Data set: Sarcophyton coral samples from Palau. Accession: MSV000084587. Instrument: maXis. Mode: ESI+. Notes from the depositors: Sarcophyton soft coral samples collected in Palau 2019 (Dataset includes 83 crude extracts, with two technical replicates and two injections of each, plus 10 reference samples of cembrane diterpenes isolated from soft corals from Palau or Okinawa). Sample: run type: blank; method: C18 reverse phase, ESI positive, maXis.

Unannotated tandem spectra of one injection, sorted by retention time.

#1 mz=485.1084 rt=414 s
163.956; 2 / 423.999; 2 / 463.240; 4 / 463.789; 2 / 485.106; 100

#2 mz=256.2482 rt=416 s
74.024; 6 / 88.043; 20 / 98.956; 5 / 102.060; 21 / 105.040; 5 / 109.072; 5 / 116.079; 11 / 130.095; 7 / 157.003; 5 / 212.216; 4 / 256.249; 100

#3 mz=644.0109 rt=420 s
264.254; 77 / 280.251; 36 / 325.204; 25 / 326.210; 11 / 327.221; 53 / 328.223; 12 / 339.181; 12 / 341.198; 22 / 500.481; 15 / 501.479; 10 / 502.496; 68 / 503.498; 17 / 518.485; 25 / 519.493; 23 / 520.505; 100 / 521.509; 28 / 522.515; 11 / 644.017; 24

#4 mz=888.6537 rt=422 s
104.076; 59 / 184.050; 14 / 368.041; 13 / 397.230; 11 / 482.357; 35 / 483.356; 8 / 500.488; 6 / 502.491; 19 / 510.389; 35 / 511.392; 11 / 518.487; 14 / 519.498; 14 / 520.504; 55 / 521.508; 8 / 544.312; 6 / 803.544; 10 / 870.630; 10 / 888.652; 100

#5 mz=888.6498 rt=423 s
104.077; 26 / 184.052; 25 / 264.250; 7 / 350.031; 15 / 368.044; 20 / 464.356; 12 / 482.356; 27 / 483.361; 10 / 500.482; 11 / 502.494; 17 / 510.390; 22 / 518.500; 16 / 519.491; 7 / 520.511; 45 / 521.505; 12 / 803.536; 9 / 886.624; 9 / 888.652; 100

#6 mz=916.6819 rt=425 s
104.078; 38 / 158.940; 5 / 184.053; 16 / 492.393; 6 / 494.393; 4 / 510.392; 53 / 511.391; 11 / 512.403; 5 / 530.532; 6 / 548.537; 16 / 549.553; 4 / 572.342; 5 / 587.551; 11 / 655.555; 6 / 853.572; 5 / 898.662; 6 / 914.652; 6 / 916.680; 100

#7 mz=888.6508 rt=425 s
104.077; 44 / 184.051; 19 / 368.045; 12 / 397.232; 5 / 398.233; 5 / 482.356; 21 / 502.494; 19 / 503.496; 5 / 510.388; 30 / 511.392; 8 / 518.490; 17 / 520.504; 31 / 521.509; 13 / 572.345; 6 / 587.538; 5 / 804.543; 5 / 870.645; 5 / 888.650; 100

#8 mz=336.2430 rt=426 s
152.083; 4 / 195.068; 7 / 224.111; 100 / 225.114; 13 / 336.243; 55

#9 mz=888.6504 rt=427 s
104.077; 44 / 184.053; 14 / 280.253; 9 / 368.040; 12 / 397.233; 12 / 482.358; 21 / 483.354; 7 / 502.494; 9 / 510.386; 32 / 511.385; 8 / 518.488; 11 / 519.491; 8 / 520.505; 35 / 521.514; 9 / 522.528; 7 / 803.536; 7 / 819.624; 7 / 888.653; 100

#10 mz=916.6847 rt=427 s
104.076; 31 / 184.052; 36 / 226.935; 6 / 264.254; 4 / 492.379; 9 / 510.390; 63 / 511.391; 21 / 530.529; 7 / 548.541; 8 / 572.346; 6 / 576.798; 4 / 587.545; 10 / 590.360; 4 / 655.566; 9 / 898.657; 10 / 899.678; 7 / 913.548; 5 / 916.687; 100

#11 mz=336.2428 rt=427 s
195.068; 8 / 224.111; 100 / 225.114; 12 / 336.243; 36

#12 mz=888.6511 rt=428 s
104.077; 74 / 184.051; 33 / 185.058; 12 / 350.031; 13 / 397.233; 12 / 482.358; 34 / 483.362; 13 / 500.481; 12 / 502.497; 18 / 510.389; 60 / 511.392; 15 / 518.493; 26 / 519.490; 10 / 520.508; 49 / 521.505; 24 / 803.534; 18 / 870.640; 12 / 888.653; 100

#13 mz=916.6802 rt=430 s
104.077; 32 / 184.054; 14 / 339.180; 6 / 341.197; 6 / 350.031; 12 / 368.035; 5 / 389.950; 7 / 510.392; 49 / 511.392; 15 / 548.544; 16 / 549.549; 4 / 572.342; 4 / 587.546; 4 / 590.350; 6 / 655.564; 10 / 898.657; 12 / 913.549; 5 / 916.684; 100

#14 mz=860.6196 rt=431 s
104.077; 74 / 105.082; 5 / 184.051; 41 / 320.881; 4 / 325.203; 7 / 353.186; 5 / 408.068; 5 / 464.341; 13 / 482.356; 53 / 482.869; 5 / 483.369; 9 / 544.341; 6 / 842.607; 12 / 843.626; 8 / 858.596; 5 / 860.620; 100

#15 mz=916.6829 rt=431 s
104.077; 31 / 105.081; 7 / 184.053; 27 / 350.026; 8 / 368.038; 5 / 510.388; 71 / 511.393; 21 / 530.523; 9 / 548.540; 20 / 572.352; 6 / 587.549; 4 / 590.359; 6 / 656.575; 8 / 827.559; 5 / 899.692; 4 / 914.630; 6 / 914.673; 6 / 916.686; 100

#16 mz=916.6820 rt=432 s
104.076; 66 / 184.053; 43 / 226.932; 13 / 308.284; 6 / 357.187; 6 / 368.039; 10 / 492.372; 11 / 510.389; 70 / 511.397; 21 / 547.527; 6 / 548.539; 16 / 550.557; 6 / 572.341; 13 / 587.537; 7 / 655.569; 13 / 898.686; 8 / 914.635; 8 / 916.682; 100

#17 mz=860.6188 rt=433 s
104.077; 37 / 130.974; 5 / 158.940; 7 / 184.050; 18 / 253.080; 4 / 428.822; 4 / 464.348; 7 / 465.231; 5 / 482.357; 44 / 483.360; 13 / 544.311; 7 / 551.270; 4 / 842.599; 12 / 860.617; 100

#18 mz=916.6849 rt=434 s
104.076; 53 / 105.079; 7 / 154.992; 4 / 184.051; 25 / 368.041; 5 / 510.390; 45 / 511.393; 17 / 512.399; 6 / 530.529; 5 / 547.521; 5 / 548.540; 12 / 549.535; 9 / 572.341; 6 / 655.560; 9 / 898.667; 9 / 912.736; 5 / 914.636; 6 / 916.681; 100

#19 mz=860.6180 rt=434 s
104.077; 32 / 140.044; 5 / 184.052; 32 / 383.040; 4 / 447.301; 4 / 463.254; 4 / 482.358; 53 / 483.362; 16 / 485.198; 4 / 544.311; 12 / 842.614; 10 / 857.679; 4 / 860.618; 100

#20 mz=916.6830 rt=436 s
104.077; 47 / 184.052; 38 / 185.057; 6 / 226.932; 4 / 368.043; 6 / 510.390; 73 / 511.396; 11 / 512.396; 6 / 528.511; 5 / 530.527; 5 / 548.530; 18 / 549.542; 6 / 572.335; 6 / 587.537; 6 / 655.570; 6 / 898.670; 11 / 899.666; 5 / 916.680; 100

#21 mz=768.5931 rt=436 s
184.052; 100 / 185.055; 6 / 563.539; 4 / 709.518; 19 / 710.517; 4 / 768.591; 14

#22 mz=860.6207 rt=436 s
85.066; 6 / 90.946; 7 / 98.954; 6 / 104.076; 58 / 184.052; 31 / 339.194; 6 / 438.193; 6 / 455.862; 6 / 464.339; 8 / 482.356; 70 / 483.357; 28 / 503.854; 6 / 544.314; 7 / 562.331; 6 / 842.601; 17 / 843.624; 9 / 858.590; 6 / 860.619; 100

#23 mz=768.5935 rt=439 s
184.052; 100 / 709.517; 12 / 710.523; 6 / 768.591; 16

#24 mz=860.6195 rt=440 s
86.062; 7 / 104.077; 61 / 105.079; 4 / 154.986; 6 / 184.053; 29 / 185.056; 5 / 226.932; 9 / 405.277; 8 / 464.350; 4 / 465.351; 5 / 482.358; 65 / 483.371; 9 / 484.365; 5 / 544.320; 6 / 574.033; 4 / 673.588; 5 / 842.604; 9 / 860.620; 100

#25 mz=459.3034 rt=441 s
184.053; 4 / 194.915; 10 / 324.872; 5 / 343.178; 4 / 343.223; 5 / 457.273; 4 / 457.342; 10 / 459.301; 100

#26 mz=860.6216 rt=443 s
104.076; 43 / 113.103; 4 / 124.972; 3 / 158.940; 4 / 184.053; 14 / 185.054; 4 / 464.349; 6 / 482.355; 48 / 483.361; 22 / 544.306; 4 / 562.325; 4 / 842.607; 9 / 858.599; 3 / 860.619; 100

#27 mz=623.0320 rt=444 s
289.931; 4 / 331.943; 9 / 351.951; 5 / 353.947; 4 / 393.963; 17 / 413.970; 11 / 415.966; 11 / 455.981; 16 / 457.977; 5 / 475.990; 15 / 477.985; 33 / 540.004; 85 / 541.007; 10 / 558.016; 27 / 559.020; 4 / 623.031; 100

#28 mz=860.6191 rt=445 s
104.076; 39 / 184.053; 19 / 226.927; 4 / 464.344; 4 / 482.359; 80 / 483.360; 15 / 484.357; 5 / 544.317; 5 / 545.322; 4 / 553.257; 10 / 587.562; 4 / 673.578; 4 / 842.616; 7 / 843.605; 8 / 860.621; 100

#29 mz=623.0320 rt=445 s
289.930; 6 / 331.944; 11 / 351.951; 7 / 353.945; 4 / 373.956; 4 / 393.963; 18 / 395.960; 4 / 413.970; 12 / 415.965; 12 / 455.983; 15 / 457.978; 6 / 475.989; 18 / 477.985; 32 / 478.982; 4 / 540.004; 83 / 541.007; 10 / 558.014; 28 / 623.032; 100

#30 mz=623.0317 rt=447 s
269.923; 6 / 289.930; 6 / 291.926; 4 / 331.944; 11 / 351.951; 8 / 353.946; 4 / 393.962; 18 / 413.970; 11 / 415.967; 12 / 455.983; 18 / 457.981; 6 / 475.989; 19 / 477.985; 35 / 478.983; 4 / 540.004; 90 / 541.007; 9 / 558.015; 28 / 623.032; 100
